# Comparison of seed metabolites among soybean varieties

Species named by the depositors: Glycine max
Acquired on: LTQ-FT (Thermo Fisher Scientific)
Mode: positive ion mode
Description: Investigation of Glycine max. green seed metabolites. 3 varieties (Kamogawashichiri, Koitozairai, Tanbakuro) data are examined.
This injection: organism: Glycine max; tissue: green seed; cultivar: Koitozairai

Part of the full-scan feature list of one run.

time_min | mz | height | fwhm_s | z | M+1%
29.87 | 1053.528 | 9.5e3 | 11 | 1 | 64
29.87 | 959.462 | 6.7e3 | 19 | 1 | 57
29.91 | 810.917 | 1.5e4 | 254 | - | -
30.05 | 810.416 | 1.7e4 | 289 | - | -
30.05 | 235.180 | 1.5e4 | 45 | - | -
30.14 | 1073.555 | 3.0e4 | 13 | 1 | 65
30.22 | 1045.558 | 1.1e5 | 12 | 1 | 62
30.22 | 1045.487 | 1.6e4 | 12 | 1 | 56
30.26 | 1045.601 | 7.6e3 | 15 | - | -
30.30 | 235.180 | 1.6e4 | 46 | - | -
30.30 | 380.032 | 1.0e4 | 100 | - | -
30.34 | 635.416 | 1.5e4 | 13 | 1 | 45
30.34 | 913.517 | 1.4e4 | 13 | 1 | 46
30.34 | 930.542 | 9.6e3 | 10 | 1 | 53
30.34 | 781.473 | 7.4e3 | 10 | - | -
30.54 | 943.558 | 2.6e4 | 11 | 1 | 50
30.54 | 943.584 | 2.5e4 | 15 | 1 | 45
30.54 | 943.610 | 7.0e3 | 15 | 1 | 55
30.58 | 943.526 | 2.6e5 | 15 | 1 | 59
30.58 | 471.750 | 1.4e4 | 13 | 2 | 53
30.58 | 471.757 | 1.4e4 | 13 | 2 | 58
30.58 | 471.765 | 7.8e3 | 11 | 2 | 47
30.73 | 1118.724 | 1.7e4 | 237 | - | -
30.82 | 1139.654 | 7.4e3 | 79 | 1 | 76
30.86 | 811.419 | 7.3e3 | 255 | - | -
30.91 | 609.281 | 3.1e4 | 232 | - | -
31.04 | 1045.559 | 1.4e4 | 13 | 1 | 67
31.13 | 1043.543 | 1.2e4 | 14 | 1 | 68
31.22 | 1015.548 | 4.6e4 | 13 | 1 | 49
31.22 | 1015.479 | 7.1e3 | 13 | 1 | 45
31.31 | 1029.528 | 1.4e4 | 13 | 1 | 49
31.57 | 913.516 | 9.8e4 | 14 | 1 | 40
31.57 | 235.180 | 1.4e4 | 36 | - | -
31.60 | 899.501 | 9.9e3 | 13 | 1 | 48
31.64 | 235.182 | 1.0e4 | 8 | - | -
31.64 | 134.539 | 7.9e3 | 8 | - | -
31.64 | 644.111 | 6.9e3 | 15 | 1 | 23
31.67 | 269.080 | 1.3e5 | 11 | 1 | 25
31.67 | 537.155 | 6.8e4 | 13 | 1 | 31
31.67 | 269.075 | 2.5e4 | 13 | 1 | 13
31.67 | 269.084 | 2.0e4 | 15 | 1 | 21
31.67 | 269.071 | 1.8e4 | 11 | 1 | 13
31.67 | 269.077 | 1.7e4 | 15 | 1 | 18
31.67 | 646.109 | 1.2e4 | 17 | 1 | 41
31.67 | 537.135 | 1.0e4 | 13 | 1 | 35
31.67 | 537.166 | 9.4e3 | 13 | 1 | 30
31.67 | 270.087 | 6.8e3 | 13 | - | -
31.71 | 877.355 | 1.6e4 | 17 | 1 | 43
31.71 | 134.540 | 6.8e3 | 11 | - | -
31.78 | 1123.678 | 7.3e3 | 40 | 1 | 64
31.97 | 941.510 | 2.8e4 | 11 | 1 | 50
32.01 | 235.181 | 1.4e4 | 9 | - | -
32.01 | 1085.635 | 1.4e4 | 20 | 1 | 57
32.05 | 1085.552 | 1.9e5 | 18 | 1 | 60
32.05 | 542.768 | 1.3e4 | 15 | 2 | 62
32.05 | 542.759 | 1.2e4 | 13 | 2 | 54
32.05 | 542.779 | 7.4e3 | 13 | 2 | 44
32.08 | 797.468 | 4.7e4 | 13 | 1 | 40
32.08 | 1086.612 | 1.2e4 | 20 | 1 | 42
32.32 | 714.552 | 1.8e4 | 52 | 1 | 51
32.40 | 1117.580 | 3.0e4 | 11 | 1 | 61
32.40 | 610.284 | 6.9e3 | 59 | - | -
32.45 | 1056.576 | 6.8e3 | 22 | - | -
32.50 | 1039.573 | 1.4e4 | 17 | 2 | 99
32.55 | 1039.547 | 7.0e4 | 14 | 2 | 88
32.55 | 1039.478 | 1.1e4 | 14 | 2 | 89
32.55 | 743.438 | 1.0e4 | 22 | 1 | 56
32.55 | 893.490 | 1.0e4 | 17 | 1 | 49
32.55 | 1039.404 | 9.2e3 | 14 | 2 | 106
32.55 | 1039.442 | 9.1e3 | 14 | 2 | 105
32.55 | 1040.114 | 8.1e3 | 14 | 2 | 73
32.55 | 967.021 | 7.3e3 | 11 | - | -
32.59 | 907.506 | 2.1e4 | 22 | 1 | 48
32.59 | 761.449 | 1.3e4 | 22 | 1 | 73
32.64 | 1054.554 | 1.2e4 | 13 | 2 | 117
32.69 | 1055.540 | 1.4e4 | 13 | 1 | 76
32.76 | 1072.568 | 1.8e4 | 24 | 1 | 22
32.76 | 1071.493 | 7.2e3 | 26 | 1 | 32
32.86 | 923.500 | 5.5e4 | 17 | 1 | 53
32.86 | 1069.595 | 3.7e4 | 19 | 1 | 55
32.86 | 923.533 | 7.0e3 | 19 | 1 | 53
32.90 | 1069.558 | 3.3e5 | 19 | 1 | 56
32.90 | 534.762 | 1.4e4 | 24 | 2 | 48
32.90 | 534.771 | 9.9e3 | 24 | 2 | 44
32.90 | 534.783 | 9.4e3 | 19 | 2 | 37
32.94 | 1069.409 | 2.5e4 | 26 | 1 | 58
32.94 | 1101.697 | 2.2e4 | 59 | 1 | 69
32.94 | 380.032 | 1.1e4 | 92 | - | -
33.04 | 1085.554 | 1.8e4 | 14 | 1 | 59
33.08 | 235.181 | 1.3e4 | 10 | 1 | 18
33.12 | 810.415 | 1.5e4 | 45 | 2 | 80
33.12 | 1031.543 | 8.7e3 | 13 | 1 | 37
33.12 | 1055.544 | 8.3e3 | 15 | 1 | 43
33.16 | 911.501 | 2.2e4 | 10 | 1 | 37
33.21 | 235.180 | 1.5e4 | 13 | 1 | 16
33.21 | 1357.646 | 8.6e3 | 13 | 1 | 74
33.21 | 679.326 | 7.5e3 | 13 | 2 | 109
33.38 | 1025.532 | 8.4e3 | 16 | 1 | 55
33.43 | 1155.560 | 2.0e4 | 13 | 1 | 66
33.43 | 235.180 | 1.6e4 | 55 | - | -
33.43 | 907.506 | 9.8e3 | 13 | 1 | 55
33.51 | 715.556 | 1.7e4 | 46 | 1 | 26
33.56 | 795.454 | 6.8e3 | 13 | - | -
33.60 | 1070.563 | 2.0e4 | 16 | 1 | 37
33.64 | 1087.570 | 9.5e3 | 11 | 1 | 55
33.73 | 1041.554 | 2.1e4 | 27 | - | -
33.73 | 677.374 | 1.1e4 | 13 | 1 | 35
33.78 | 1040.048 | 4.4e4 | 21 | 2 | 154
33.78 | 893.490 | 3.0e4 | 19 | 1 | 53
33.78 | 404.207 | 8.6e3 | 13 | - | -
33.78 | 743.437 | 8.4e3 | 24 | - | -
33.78 | 761.448 | 8.1e3 | 24 | 1 | 74
33.82 | 1039.575 | 2.0e4 | 24 | 2 | 63
33.82 | 1039.443 | 1.7e4 | 21 | 1 | 63
33.82 | 1039.612 | 1.5e4 | 21 | 1 | 60
33.87 | 1039.547 | 1.2e5 | 27 | 1 | 55
33.87 | 1039.477 | 1.9e4 | 27 | 1 | 60
33.87 | 1039.406 | 1.8e4 | 21 | 1 | 61
33.87 | 519.758 | 8.1e3 | 21 | 2 | 55
34.00 | 235.181 | 1.5e4 | 11 | - | -
34.05 | 1087.571 | 7.4e3 | 11 | 1 | 61
34.13 | 1139.654 | 6.8e3 | 42 | - | -
34.18 | 595.288 | 1.1e4 | 15 | 1 | 22
34.26 | 1115.565 | 1.0e4 | 12 | 1 | 62
34.38 | 893.491 | 4.7e4 | 13 | 2 | 56
34.38 | 761.448 | 1.1e4 | 15 | 1 | 59
34.47 | 694.401 | 1.2e4 | 12 | 1 | 51
34.47 | 449.266 | 1.2e4 | 35 | - | -
34.47 | 677.375 | 9.7e3 | 10 | 1 | 36
34.66 | 307.833 | 6.8e3 | 12 | - | -
34.69 | 378.035 | 1.9e4 | 347 | 1 | 20
34.72 | 923.501 | 7.1e5 | 13 | 1 | 53
34.72 | 923.528 | 1.1e5 | 13 | 1 | 42
34.72 | 923.478 | 9.2e4 | 16 | 1 | 40
34.72 | 461.752 | 3.3e4 | 13 | 2 | 41
34.72 | 461.745 | 3.2e4 | 13 | 2 | 42
34.72 | 461.737 | 3.1e4 | 13 | 2 | 45
34.72 | 461.766 | 1.7e4 | 12 | 2 | 46
34.72 | 307.835 | 9.3e3 | 13 | 3 | 36
34.72 | 461.717 | 7.2e3 | 13 | 2 | 42
34.72 | 461.760 | 6.9e3 | 12 | 2 | 47
34.72 | 307.838 | 6.7e3 | 11 | 3 | 34
34.75 | 924.616 | 6.8e3 | 13 | 1 | 29
34.79 | 380.032 | 1.2e4 | 58 | - | -
34.79 | 235.181 | 1.2e4 | 8 | 1 | 22
34.82 | 1009.502 | 8.0e3 | 12 | 1 | 46
34.96 | 1039.547 | 9.7e3 | 13 | 1 | 60
34.99 | 810.917 | 1.4e4 | 563 | - | -
35.07 | 476.277 | 1.6e4 | 13 | 1 | 30
35.11 | 716.559 | 6.7e3 | 157 | - | -
35.21 | 1139.654 | 8.3e3 | 35 | - | -
35.25 | 714.552 | 4.5e4 | 169 | 1 | 56
35.37 | 235.180 | 1.7e4 | 69 | - | -
35.44 | 910.517 | 1.1e4 | 18 | 1 | 41
35.44 | 894.021 | 9.5e3 | 15 | - | -
35.48 | 893.490 | 3.6e5 | 15 | 1 | 52
35.48 | 893.992 | 8.7e4 | 13 | 1 | 22
35.48 | 446.740 | 1.7e4 | 13 | 2 | 46
35.48 | 446.733 | 1.4e4 | 15 | 2 | 45
35.48 | 893.970 | 1.2e4 | 13 | 1 | 20
35.48 | 446.747 | 1.0e4 | 13 | 2 | 38
35.48 | 1339.733 | 8.4e3 | 13 | 2 | 166
35.70 | 380.032 | 9.2e3 | 18 | - | -
35.74 | 476.277 | 2.3e4 | 14 | 1 | 26
35.74 | 714.519 | 7.0e3 | 167 | - | -
35.94 | 696.417 | 1.5e4 | 12 | 1 | 30
35.94 | 679.391 | 1.4e4 | 12 | 1 | 50
36.30 | 380.032 | 1.0e4 | 34 | - | -
36.34 | 235.180 | 1.6e4 | 46 | - | -
36.50 | 235.181 | 1.5e4 | 10 | - | -
36.74 | 380.032 | 1.0e4 | 34 | - | -
36.78 | 235.180 | 1.6e4 | 20 | - | -
36.87 | 597.303 | 3.0e4 | 17 | 1 | 40
36.87 | 614.330 | 1.4e4 | 17 | 1 | 23
36.99 | 380.032 | 1.0e4 | 19 | - | -
37.11 | 810.416 | 1.6e4 | 555 | - | -
37.27 | 518.324 | 8.1e4 | 15 | 1 | 24
37.30 | 518.334 | 1.0e4 | 11 | - | -
37.41 | 610.284 | 8.9e3 | 792 | - | -
37.45 | 235.180 | 1.7e4 | 62 | 1 | 12
37.45 | 376.306 | 8.2e3 | 20 | - | -
37.64 | 478.293 | 1.1e5 | 13 | 1 | 30
37.64 | 478.277 | 1.5e4 | 13 | 1 | 25
37.68 | 478.303 | 8.7e3 | 22 | - | -
38.03 | 235.180 | 1.7e4 | 20 | - | -
38.11 | 518.324 | 5.7e4 | 15 | 1 | 25
38.21 | 497.311 | 1.3e5 | 13 | 1 | 18
38.21 | 515.322 | 7.0e4 | 13 | 1 | 17
38.21 | 532.348 | 5.3e4 | 13 | 1 | 33
38.21 | 1029.637 | 2.5e4 | 10 | 1 | 48
38.21 | 1046.664 | 2.3e4 | 13 | 1 | 62
38.21 | 353.268 | 1.4e4 | 13 | 1 | 17
38.21 | 380.032 | 1.2e4 | 150 | - | -
38.21 | 1011.627 | 1.1e4 | 13 | 1 | 69
38.21 | 515.333 | 1.0e4 | 13 | - | -
38.21 | 532.329 | 8.1e3 | 13 | 1 | 36
38.40 | 478.293 | 3.1e4 | 14 | 1 | 37
38.48 | 609.281 | 3.3e4 | 927 | - | -
38.65 | 714.507 | 1.4e4 | 296 | 1 | 55
38.82 | 515.322 | 3.2e4 | 13 | 1 | 17
